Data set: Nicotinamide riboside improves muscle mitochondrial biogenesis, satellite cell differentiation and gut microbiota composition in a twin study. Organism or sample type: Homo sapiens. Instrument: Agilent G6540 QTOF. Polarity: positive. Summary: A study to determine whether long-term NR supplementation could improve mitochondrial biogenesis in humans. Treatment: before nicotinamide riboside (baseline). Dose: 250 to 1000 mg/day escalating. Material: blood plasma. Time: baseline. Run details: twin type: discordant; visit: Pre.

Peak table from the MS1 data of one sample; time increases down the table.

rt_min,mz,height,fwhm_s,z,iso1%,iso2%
1.25,585.374,5.5e2,3,-,-,-
1.25,428.380,5.5e2,9,-,-,-
1.25,210.157,4.7e2,4,-,-,-
1.25,721.586,4.2e2,5,-,-,-
1.25,398.376,4.1e2,6,-,-,-
1.26,502.329,1.4e3,5,1,25,-
1.26,596.366,1.3e3,5,-,-,-
1.26,717.554,1.1e3,4,1,50,-
1.26,571.460,1.0e3,35,-,-,-
1.26,719.571,9.6e2,7,1,69,-
1.26,226.181,7.9e2,7,-,-,-
1.26,257.224,6.0e2,9,-,-,-
1.26,242.222,5.5e2,9,-,-,-
1.26,515.415,5.0e2,12,-,-,-
1.26,528.429,4.4e2,5,-,-,-
1.26,600.396,4.3e2,4,-,-,-
1.27,258.171,1.8e3,6,-,-,-
1.27,999.679,1.7e3,3,1,51,-
1.27,593.335,7.1e2,6,-,-,-
1.27,286.203,7.0e2,7,-,-,-
1.27,171.150,5.8e2,7,-,-,-
1.27,347.314,5.5e2,17,-,-,-
1.27,585.477,5.2e2,7,-,-,-
1.27,142.097,5.0e2,11,-,-,-
1.28,558.296,2.1e3,3,1,30,-
1.28,598.388,1.4e3,4,1,42,-
1.28,193.144,8.2e2,4,-,-,-
1.28,598.315,6.2e2,3,-,-,-
1.28,131.163,5.5e2,13,-,-,-
1.28,137.046,5.1e2,3,-,-,-
1.29,566.454,1.7e3,4,1,43,-
1.29,975.678,1.5e3,4,1,50,-
1.29,590.454,1.5e3,4,1,49,-
1.29,466.328,1.2e3,4,-,-,-
1.29,585.231,1.1e3,3,-,-,-
1.29,1006.692,9.2e2,3,-,-,-
1.29,351.328,5.8e2,18,-,-,-
1.29,1279.913,5.0e2,6,-,-,-
1.29,1277.902,4.4e2,4,1,77,-
1.29,1096.603,4.4e2,2,-,-,-
1.29,601.266,4.2e2,7,-,-,-
1.30,595.257,1.3e3,4,1,57,-
1.30,128.082,1.2e3,4,-,-,-
1.30,1488.009,9.2e2,2,-,-,-
1.30,691.536,6.7e2,3,-,-,-
1.30,574.314,6.6e2,3,-,-,-
1.31,1253.901,6.8e2,3,1,65,95
1.31,365.346,5.2e2,14,-,-,-
1.31,385.353,3.9e2,5,-,-,-
1.32,1137.683,1.7e3,2,-,-,-
1.32,590.322,1.5e3,3,-,-,-
1.32,1033.716,1.1e3,3,-,-,-
1.32,606.294,8.7e2,2,-,-,-
1.32,565.566,7.7e2,12,-,-,-
1.32,1059.760,5.5e2,6,-,-,-
1.33,1037.656,1.8e3,5,1,56,-
1.33,272.185,1.7e3,2,-,-,-
1.33,1061.655,1.7e3,3,1,66,-
1.33,167.093,1.4e3,3,-,-,-
1.33,590.378,1.3e3,3,1,35,-
1.33,582.292,9.3e2,3,-,-,-
1.33,977.655,5.9e2,2,-,-,-
1.33,155.118,3.9e2,7,-,-,-
1.34,562.326,1.7e3,5,1,40,-
1.34,217.015,1.1e3,6,-,-,-
1.34,623.288,6.3e2,4,-,-,-
1.35,152.022,8.6e2,4,-,-,-
1.35,341.304,6.4e2,3,-,-,-
1.35,1085.675,5.7e2,3,-,-,-
1.35,1100.650,4.9e2,4,-,-,-
1.36,1591.067,1.6e3,3,1,76,73
1.36,136.048,1.0e3,4,-,-,-
1.36,72.044,6.6e2,3,-,-,-
1.36,1541.052,5.4e2,4,-,-,-
1.37,1589.049,1.2e3,4,1,74,-
1.37,302.197,7.2e2,2,-,-,-
1.37,582.423,6.1e2,3,-,-,-
1.37,175.987,5.4e2,5,-,-,-
1.37,492.311,3.8e2,6,-,-,-
1.39,86.096,1.9e3,4,-,-,-
1.39,537.410,7.8e2,2,-,-,-
1.39,621.271,7.0e2,3,-,-,-
1.39,1098.630,5.6e2,2,-,-,-
1.39,231.144,4.6e2,4,-,-,-
1.39,484.405,3.8e2,5,-,-,-
1.40,560.309,2.0e3,4,1,37,-
1.40,1565.047,1.9e3,4,1,81,-
1.40,1587.029,8.5e2,4,1,81,-
1.40,1082.667,5.9e2,4,-,-,-
1.40,199.127,4.6e2,4,-,-,-
1.40,585.473,4.6e2,4,-,-,-
1.40,601.470,4.4e2,6,-,-,-
1.40,1281.929,4.2e2,17,-,-,-
1.41,330.228,2.0e3,3,-,-,-
1.41,1563.030,1.7e3,3,1,68,-
1.41,534.355,1.0e3,5,-,-,-
1.41,532.338,9.4e2,4,-,-,-
1.41,1051.673,8.8e2,2,1,80,92
1.41,1106.616,7.8e2,3,-,-,-
1.41,534.390,6.8e2,4,-,-,-
1.41,580.407,6.4e2,4,-,-,-
1.41,1070.159,5.2e2,4,-,-,-
1.42,1561.015,1.9e3,2,-,-,-
1.42,337.275,9.1e2,4,-,-,-
1.42,212.146,7.6e2,6,-,-,-
1.42,619.256,6.3e2,3,-,-,-
1.42,1279.917,4.2e2,9,-,-,-
1.42,229.197,4.2e2,4,-,-,-
1.43,1028.687,1.7e3,4,-,-,-
1.43,1559.001,1.4e3,2,1,79,-
1.43,578.394,9.7e2,2,-,-,-
1.43,1104.602,8.9e2,2,-,-,-
1.43,1055.633,6.8e2,2,-,-,-
1.43,1008.699,6.3e2,3,-,-,-
1.43,522.178,3.9e2,6,-,-,-
1.44,1080.603,1.0e3,4,-,-,-
1.44,257.115,6.1e2,4,-,-,-
1.44,782.964,5.0e2,4,-,-,-
1.44,1068.585,4.6e2,6,-,-,-
1.44,628.494,4.6e2,9,-,-,-
1.45,1031.134,1.3e3,4,2,63,-
1.45,1532.983,9.0e2,4,1,90,-
1.45,1516.034,8.5e2,3,-,-,-
1.45,1253.900,6.7e2,7,1,60,94
1.45,1501.024,4.1e2,2,-,-,-
1.46,104.107,1.2e3,5,-,-,-
1.46,1278.302,4.5e2,2,-,-,-
1.47,1018.129,2.1e3,2,1,90,-
1.47,1508.986,1.9e3,4,1,93,-
1.47,1029.630,1.6e3,3,2,65,-
1.47,599.440,5.7e2,5,-,-,-
1.47,1265.795,4.5e2,3,2,122,-
1.47,499.678,4.4e2,5,-,-,-
1.48,1484.987,1.6e3,4,1,92,-
1.48,1044.583,1.4e3,4,1,53,-
1.48,770.964,9.7e2,4,-,-,-
1.48,142.087,7.8e2,6,-,-,-
1.49,1035.640,6.4e2,4,-,-,-
1.49,363.308,5.6e2,2,-,-,-
1.49,528.435,4.7e2,13,-,-,-
1.50,1004.689,1.7e3,2,-,-,-
1.50,595.256,1.6e3,6,1,44,-
1.50,208.135,1.4e3,4,-,-,-
1.50,318.228,8.6e2,7,-,-,-
1.50,540.306,6.6e2,8,-,-,-
1.50,980.664,5.7e2,4,-,-,-
1.51,1001.663,2.0e3,5,1,56,-
1.51,227.125,1.9e3,4,-,-,-
1.51,999.649,7.8e2,3,1,70,-
1.51,158.104,3.9e2,6,-,-,-
1.52,504.307,1.6e3,4,-,-,-
1.52,640.318,1.6e3,4,1,44,-
1.52,195.186,6.8e2,2,-,-,-
1.52,59.060,5.9e2,16,-,-,-
1.52,205.064,4.7e2,12,-,-,-
1.52,756.556,4.4e2,18,-,-,-
1.53,480.310,1.9e3,4,-,-,-
1.53,132.102,1.8e3,6,-,-,-
1.53,504.341,1.2e3,5,-,-,-
1.53,574.317,1.0e3,5,1,32,-
1.53,384.349,1.0e3,5,-,-,-
1.53,391.286,8.6e2,5,-,-,-
1.53,485.367,7.5e2,4,1,41,-
1.53,199.129,7.1e2,12,-,-,-
1.53,702.539,6.7e2,22,-,-,-
1.53,834.598,6.6e2,6,1,39,-
1.53,229.198,6.6e2,7,-,-,-
1.53,206.190,5.2e2,21,-,-,-
1.53,630.184,4.1e2,5,-,-,-
1.53,688.524,4.1e2,4,-,-,-
1.53,155.117,3.7e2,7,-,-,-
1.54,181.084,1.9e3,3,-,-,-
1.54,154.062,1.3e3,4,-,-,-
1.54,319.166,9.6e2,3,-,-,-
1.54,142.096,4.9e2,10,-,-,-
1.54,351.265,4.9e2,4,-,-,-
1.54,462.322,4.4e2,4,-,-,-
1.54,515.412,4.2e2,10,-,-,-
1.54,251.186,3.8e2,5,-,-,-
1.55,159.028,1.1e3,3,-,-,-
1.55,440.275,1.0e3,4,-,-,-
1.55,378.326,7.8e2,12,-,-,-
1.55,282.280,7.3e2,6,-,-,-
1.55,711.105,6.8e2,4,-,-,-
1.55,351.330,6.4e2,5,-,-,-
1.55,156.111,4.7e2,6,-,-,-
1.55,257.221,4.3e2,10,-,-,-
1.55,709.103,4.0e2,2,-,-,-
1.56,480.342,2.0e3,10,1,26,-
1.56,339.345,1.6e3,6,-,-,-
1.56,158.154,1.2e3,19,-,-,-
1.56,961.626,9.0e2,3,1,54,-
1.56,72.081,6.0e2,3,-,-,-
1.56,813.010,5.4e2,3,-,-,-
1.56,150.127,4.3e2,16,-,-,-
1.56,234.221,4.2e2,7,-,-,-
1.57,565.565,8.1e2,8,-,-,-
1.57,450.297,7.5e2,4,-,-,-
1.57,985.624,7.3e2,4,1,84,-
1.57,193.143,5.0e2,4,-,-,-
